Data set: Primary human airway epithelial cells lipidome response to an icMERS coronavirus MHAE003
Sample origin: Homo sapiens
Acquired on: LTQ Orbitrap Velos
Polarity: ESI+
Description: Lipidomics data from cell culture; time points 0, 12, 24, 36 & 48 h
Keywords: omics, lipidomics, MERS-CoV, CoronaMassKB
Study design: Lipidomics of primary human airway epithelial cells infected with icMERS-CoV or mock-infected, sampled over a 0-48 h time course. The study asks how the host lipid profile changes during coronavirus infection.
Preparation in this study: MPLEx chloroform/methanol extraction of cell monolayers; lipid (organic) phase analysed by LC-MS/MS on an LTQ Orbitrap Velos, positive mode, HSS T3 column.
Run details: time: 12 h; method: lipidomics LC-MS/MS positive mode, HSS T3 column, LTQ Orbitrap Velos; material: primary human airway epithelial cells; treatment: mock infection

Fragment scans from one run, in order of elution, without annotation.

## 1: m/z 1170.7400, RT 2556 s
moz:306.206, abundance:230
moz:521.718, abundance:235
moz:558.535, abundance:347
moz:615.453, abundance:334
moz:694.688, abundance:352
moz:756.965, abundance:633
moz:861.673, abundance:379
moz:890.085, abundance:247
moz:930.848, abundance:279
moz:932.581, abundance:286
moz:964.308, abundance:346
moz:972.135, abundance:242
moz:999.408, abundance:477
moz:1053.133, abundance:331
moz:1058.898, abundance:310
moz:1068.327, abundance:380
moz:1072.743, abundance:277
moz:1084.117, abundance:784
moz:1091.987, abundance:353
moz:1097.521, abundance:223
moz:1101.522, abundance:235
moz:1107.966, abundance:358
moz:1110.035, abundance:442
moz:1111.415, abundance:262
moz:1127.133, abundance:427
moz:1138.656, abundance:574
moz:1141.088, abundance:292
moz:1154.188, abundance:999

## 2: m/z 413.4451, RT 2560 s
moz:135.105, abundance:301
moz:216.987, abundance:438
moz:245.305, abundance:625
moz:273.297, abundance:474
moz:301.238, abundance:999
moz:302.142, abundance:387
moz:313.242, abundance:564
moz:314.845, abundance:317
moz:356.711, abundance:386
moz:382.659, abundance:365
moz:394.679, abundance:797
moz:405.253, abundance:441

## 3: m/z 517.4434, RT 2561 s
moz:251.267, abundance:16
moz:405.455, abundance:999
moz:406.370, abundance:37
moz:461.454, abundance:34
moz:498.697, abundance:12
moz:502.563, abundance:116

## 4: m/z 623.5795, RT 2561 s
moz:106.925, abundance:76
moz:118.114, abundance:47
moz:123.115, abundance:55
moz:138.091, abundance:56
moz:182.971, abundance:72
moz:228.065, abundance:49
moz:269.120, abundance:56
moz:297.917, abundance:57
moz:300.862, abundance:56
moz:311.724, abundance:55
moz:439.203, abundance:224
moz:455.198, abundance:175
moz:489.400, abundance:65
moz:493.249, abundance:126
moz:511.260, abundance:999
moz:567.322, abundance:287
moz:597.820, abundance:54

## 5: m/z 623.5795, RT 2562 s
moz:286.303, abundance:999
moz:287.137, abundance:16
moz:491.476, abundance:10
moz:511.471, abundance:65
moz:547.659, abundance:381
moz:549.595, abundance:17
moz:559.763, abundance:11
moz:560.725, abundance:18
moz:563.609, abundance:33
moz:565.470, abundance:28
moz:567.515, abundance:557
moz:568.315, abundance:24
moz:569.153, abundance:10
moz:577.674, abundance:14
moz:578.714, abundance:70
moz:587.569, abundance:10
moz:605.682, abundance:174
moz:606.683, abundance:43
moz:615.133, abundance:13

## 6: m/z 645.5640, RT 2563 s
moz:439.047, abundance:14
moz:475.436, abundance:75
moz:490.681, abundance:18
moz:526.855, abundance:15
moz:531.798, abundance:16
moz:532.712, abundance:58
moz:533.716, abundance:87
moz:558.691, abundance:999
moz:559.699, abundance:20
moz:569.785, abundance:17
moz:571.922, abundance:19
moz:572.597, abundance:34
moz:582.775, abundance:21
moz:585.205, abundance:32
moz:587.071, abundance:33
moz:587.783, abundance:109
moz:589.017, abundance:34
moz:589.673, abundance:132
moz:598.814, abundance:25
moz:599.721, abundance:19
moz:600.816, abundance:60
moz:608.888, abundance:15
moz:609.801, abundance:60
moz:610.896, abundance:15
moz:613.863, abundance:17
moz:615.616, abundance:16
moz:627.672, abundance:410
moz:628.642, abundance:247

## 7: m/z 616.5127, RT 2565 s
moz:141.133, abundance:158
moz:142.149, abundance:79
moz:420.399, abundance:87
moz:472.739, abundance:103
moz:475.490, abundance:178
moz:476.523, abundance:553
moz:486.685, abundance:156
moz:500.654, abundance:85
moz:501.585, abundance:106
moz:503.596, abundance:383
moz:504.582, abundance:312
moz:510.764, abundance:93
moz:515.630, abundance:84
moz:528.719, abundance:132
moz:542.688, abundance:79
moz:553.684, abundance:71
moz:556.647, abundance:129
moz:557.788, abundance:111
moz:558.619, abundance:719
moz:559.741, abundance:135
moz:560.546, abundance:240
moz:561.255, abundance:78
moz:570.838, abundance:94
moz:571.615, abundance:144
moz:580.774, abundance:95
moz:597.733, abundance:312
moz:598.700, abundance:999
moz:599.599, abundance:278

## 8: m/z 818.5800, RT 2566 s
moz:97.859, abundance:16
moz:100.895, abundance:14
moz:120.966, abundance:32
moz:123.993, abundance:15
moz:124.999, abundance:20
moz:138.060, abundance:16
moz:166.017, abundance:13
moz:184.073, abundance:999
moz:195.002, abundance:21
moz:337.273, abundance:65
moz:338.277, abundance:43
moz:361.274, abundance:44
moz:362.276, abundance:25
moz:382.652, abundance:16
moz:383.256, abundance:27
moz:457.232, abundance:68
moz:458.238, abundance:74
moz:481.231, abundance:158
moz:482.235, abundance:151
moz:560.224, abundance:15
moz:602.314, abundance:19

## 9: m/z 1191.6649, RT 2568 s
moz:158.997, abundance:29
moz:170.996, abundance:58
moz:185.013, abundance:12
moz:201.007, abundance:25
moz:213.006, abundance:19
moz:219.017, abundance:18
moz:261.028, abundance:999
moz:273.027, abundance:19
moz:279.038, abundance:344
moz:321.049, abundance:168
moz:380.246, abundance:155
moz:392.246, abundance:39
moz:394.263, abundance:31
moz:434.256, abundance:24
moz:440.268, abundance:28
moz:452.267, abundance:28
moz:482.278, abundance:18
moz:499.259, abundance:19
moz:534.110, abundance:14
moz:542.299, abundance:667
moz:558.452, abundance:26
moz:672.490, abundance:15
moz:780.530, abundance:13
moz:882.562, abundance:12
moz:900.579, abundance:603
moz:1147.689, abundance:46
moz:1173.672, abundance:14
moz:1191.671, abundance:65

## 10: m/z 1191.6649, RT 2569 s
moz:261.182, abundance:12
moz:380.392, abundance:30
moz:452.436, abundance:10
moz:542.439, abundance:247
moz:644.604, abundance:13
moz:662.667, abundance:31
moz:762.766, abundance:20
moz:780.719, abundance:79
moz:882.753, abundance:53
moz:900.814, abundance:999
moz:901.717, abundance:19
moz:1148.040, abundance:14
moz:1173.965, abundance:150

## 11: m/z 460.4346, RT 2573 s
moz:111.148, abundance:52
moz:113.050, abundance:219
moz:123.054, abundance:35
moz:125.121, abundance:30
moz:127.118, abundance:45
moz:131.055, abundance:999
moz:145.124, abundance:49
moz:146.187, abundance:113
moz:149.097, abundance:39
moz:191.238, abundance:56
moz:278.329, abundance:34
moz:292.333, abundance:33
moz:397.431, abundance:218
moz:400.482, abundance:37
moz:403.498, abundance:108
moz:404.477, abundance:157
moz:405.487, abundance:44
moz:414.708, abundance:103
moz:443.512, abundance:214
moz:444.322, abundance:32

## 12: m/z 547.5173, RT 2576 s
moz:95.086, abundance:25
moz:97.101, abundance:22
moz:109.101, abundance:15
moz:111.117, abundance:13
moz:121.101, abundance:15
moz:123.116, abundance:15
moz:135.117, abundance:14
moz:209.201, abundance:13
moz:210.185, abundance:999
moz:211.188, abundance:396
moz:212.200, abundance:14
moz:227.211, abundance:579
moz:228.215, abundance:222
moz:376.393, abundance:29
moz:394.401, abundance:11
moz:495.453, abundance:15
moz:496.462, abundance:22
moz:512.480, abundance:51
moz:513.479, abundance:94
moz:514.469, abundance:142
moz:530.493, abundance:178
moz:531.496, abundance:322
moz:547.519, abundance:567

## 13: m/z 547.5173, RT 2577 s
moz:210.233, abundance:999
moz:211.266, abundance:454
moz:228.282, abundance:106
moz:228.958, abundance:22
moz:312.373, abundance:11
moz:436.507, abundance:12
moz:447.377, abundance:37
moz:490.674, abundance:29
moz:491.764, abundance:21
moz:492.700, abundance:20
moz:502.830, abundance:25
moz:503.552, abundance:118
moz:504.610, abundance:10
moz:513.675, abundance:72
moz:514.738, abundance:24
moz:529.711, abundance:71
moz:530.697, abundance:805
moz:531.703, abundance:858
moz:532.561, abundance:13
moz:533.514, abundance:14

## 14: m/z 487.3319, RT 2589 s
moz:217.229, abundance:12
moz:375.361, abundance:59
moz:430.719, abundance:34
moz:431.438, abundance:999
moz:432.302, abundance:44
moz:441.537, abundance:19
moz:470.419, abundance:36

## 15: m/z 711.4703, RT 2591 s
moz:303.735, abundance:59
moz:475.496, abundance:146
moz:476.493, abundance:106
moz:530.101, abundance:57
moz:574.769, abundance:78
moz:575.759, abundance:93
moz:587.629, abundance:57
moz:598.603, abundance:86
moz:609.755, abundance:70
moz:613.809, abundance:211
moz:623.665, abundance:70
moz:635.781, abundance:134
moz:637.623, abundance:60
moz:639.642, abundance:71
moz:648.743, abundance:63
moz:651.706, abundance:236
moz:652.721, abundance:165
moz:653.792, abundance:186
moz:654.694, abundance:63
moz:655.644, abundance:183
moz:665.642, abundance:58
moz:666.874, abundance:77
moz:675.693, abundance:87
moz:677.794, abundance:54
moz:679.810, abundance:58
moz:692.743, abundance:167
moz:693.760, abundance:486
moz:694.718, abundance:999

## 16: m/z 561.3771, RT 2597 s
moz:277.337, abundance:27
moz:337.360, abundance:88
moz:407.696, abundance:79
moz:431.749, abundance:27
moz:447.748, abundance:25
moz:448.529, abundance:62
moz:449.549, abundance:257
moz:458.797, abundance:35
moz:463.677, abundance:37
moz:473.563, abundance:62
moz:486.592, abundance:54
moz:487.712, abundance:58
moz:488.800, abundance:42
moz:489.698, abundance:35
moz:501.688, abundance:112
moz:502.664, abundance:35
moz:504.403, abundance:152
moz:505.529, abundance:181
moz:515.735, abundance:61
moz:517.475, abundance:52
moz:524.673, abundance:46
moz:525.616, abundance:39
moz:526.728, abundance:29
moz:529.621, abundance:44
moz:542.723, abundance:236
moz:543.654, abundance:999
moz:544.641, abundance:50
moz:546.639, abundance:78

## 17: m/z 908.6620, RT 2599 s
moz:227.290, abundance:669
moz:255.295, abundance:999
moz:256.178, abundance:47
moz:299.365, abundance:10
moz:359.396, abundance:19
moz:387.441, abundance:15
moz:487.498, abundance:29
moz:515.612, abundance:34
moz:531.570, abundance:24
moz:559.557, abundance:15
moz:709.859, abundance:17
moz:890.761, abundance:42
moz:891.853, abundance:261

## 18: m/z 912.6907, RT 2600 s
moz:255.313, abundance:999
moz:256.138, abundance:56
moz:271.247, abundance:29
moz:299.301, abundance:38
moz:315.384, abundance:13
moz:359.357, abundance:46
moz:387.344, abundance:43
moz:669.728, abundance:10
moz:792.815, abundance:20
moz:827.735, abundance:41
moz:894.887, abundance:30
moz:895.898, abundance:90

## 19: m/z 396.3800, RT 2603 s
moz:109.139, abundance:63
moz:129.131, abundance:40
moz:149.128, abundance:69
moz:150.110, abundance:48
moz:151.176, abundance:67
moz:170.124, abundance:86
moz:178.219, abundance:38
moz:192.194, abundance:53
moz:270.308, abundance:69
moz:285.047, abundance:999
moz:323.403, abundance:238
moz:340.380, abundance:574
moz:363.411, abundance:77
moz:379.435, abundance:370

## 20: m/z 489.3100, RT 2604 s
moz:433.457, abundance:999
moz:434.467, abundance:39
moz:470.726, abundance:12
moz:471.666, abundance:100

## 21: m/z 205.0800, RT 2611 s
moz:91.015, abundance:320
moz:96.033, abundance:285
moz:107.087, abundance:386
moz:117.937, abundance:341
moz:121.101, abundance:999
moz:135.081, abundance:708
moz:135.117, abundance:799
moz:148.112, abundance:902
moz:149.132, abundance:692
moz:150.033, abundance:270
moz:159.117, abundance:361
moz:162.127, abundance:599
moz:167.028, abundance:315
moz:177.091, abundance:508
moz:177.127, abundance:531
moz:187.112, abundance:622

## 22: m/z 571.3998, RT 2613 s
moz:239.261, abundance:117
moz:240.281, abundance:38
moz:267.317, abundance:136
moz:370.704, abundance:63
moz:440.521, abundance:67
moz:441.484, abundance:33
moz:459.443, abundance:45
moz:482.511, abundance:92
moz:496.726, abundance:49
moz:497.551, abundance:59
moz:507.671, abundance:55
moz:510.769, abundance:52
moz:511.667, abundance:86
moz:512.685, abundance:61
moz:513.600, abundance:132
moz:514.564, abundance:167
moz:515.493, abundance:221
moz:525.585, abundance:71
moz:526.721, abundance:46
moz:527.505, abundance:151
moz:528.565, abundance:38
moz:529.745, abundance:32
moz:535.676, abundance:57
moz:541.661, abundance:32
moz:552.693, abundance:672
moz:553.639, abundance:999
moz:554.675, abundance:177
moz:563.115, abundance:45

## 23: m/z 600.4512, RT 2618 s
moz:360.329, abundance:317
moz:377.387, abundance:123
moz:426.650, abundance:69
moz:427.677, abundance:74
moz:440.668, abundance:104
moz:441.702, abundance:73
moz:442.687, abundance:73
moz:455.674, abundance:66
moz:456.675, abundance:66
moz:460.674, abundance:70
moz:487.706, abundance:135
moz:502.713, abundance:139
moz:513.519, abundance:376
moz:526.677, abundance:94
moz:539.015, abundance:67
moz:539.763, abundance:125
moz:540.713, abundance:98
moz:542.754, abundance:73
moz:543.611, abundance:125
moz:544.553, abundance:219
moz:555.715, abundance:66
moz:557.736, abundance:123
moz:558.608, abundance:125
moz:564.463, abundance:67
moz:566.784, abundance:75
moz:581.783, abundance:297
moz:582.763, abundance:999
moz:583.629, abundance:233

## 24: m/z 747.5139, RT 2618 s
moz:95.085, abundance:14
moz:106.923, abundance:13
moz:125.000, abundance:24
moz:140.143, abundance:13
moz:184.073, abundance:999
moz:185.077, abundance:119
moz:220.923, abundance:12
moz:232.942, abundance:11
moz:339.281, abundance:11
moz:463.221, abundance:29
moz:465.234, abundance:17
moz:564.473, abundance:17

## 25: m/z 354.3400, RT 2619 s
moz:95.086, abundance:20
moz:97.101, abundance:14
moz:103.075, abundance:299
moz:119.070, abundance:14
moz:163.133, abundance:16
moz:280.299, abundance:46
moz:284.294, abundance:82
moz:296.294, abundance:999
moz:310.311, abundance:10
moz:322.310, abundance:56
moz:336.361, abundance:23

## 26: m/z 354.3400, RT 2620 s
moz:84.033, abundance:19
moz:103.117, abundance:999
moz:175.142, abundance:600
moz:175.800, abundance:61
moz:182.171, abundance:20
moz:285.246, abundance:19
moz:299.780, abundance:13
moz:303.743, abundance:24
moz:308.948, abundance:53
moz:323.725, abundance:16
moz:335.417, abundance:66
moz:337.401, abundance:508

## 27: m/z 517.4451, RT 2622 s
moz:251.318, abundance:16
moz:405.459, abundance:999
moz:406.355, abundance:35
moz:461.453, abundance:24
moz:499.720, abundance:50
moz:502.564, abundance:127

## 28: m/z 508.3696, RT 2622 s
moz:121.118, abundance:10
moz:151.149, abundance:16
moz:315.382, abundance:140
moz:340.397, abundance:11
moz:432.708, abundance:12
moz:445.527, abundance:13
moz:447.676, abundance:15
moz:448.714, abundance:31
moz:449.819, abundance:16
moz:451.459, abundance:21
moz:452.495, abundance:34
moz:460.784, abundance:15
moz:461.940, abundance:20
moz:462.756, abundance:46
moz:471.744, abundance:21
moz:472.711, abundance:142
moz:478.545, abundance:15
moz:480.689, abundance:14
moz:490.664, abundance:999
moz:491.575, abundance:107
moz:493.722, abundance:27

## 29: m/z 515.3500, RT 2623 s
moz:149.060, abundance:12
moz:402.226, abundance:27
moz:403.197, abundance:53
moz:403.234, abundance:47
moz:457.287, abundance:12
moz:458.290, abundance:288
moz:459.293, abundance:999
moz:515.356, abundance:540

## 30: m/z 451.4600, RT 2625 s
moz:99.127, abundance:835
moz:123.158, abundance:476
moz:140.132, abundance:999
moz:153.190, abundance:81
moz:179.194, abundance:75
moz:185.175, abundance:66
moz:265.255, abundance:62
moz:311.309, abundance:44
moz:367.413, abundance:59
moz:395.428, abundance:856
moz:406.483, abundance:60
moz:419.668, abundance:247
moz:435.409, abundance:51
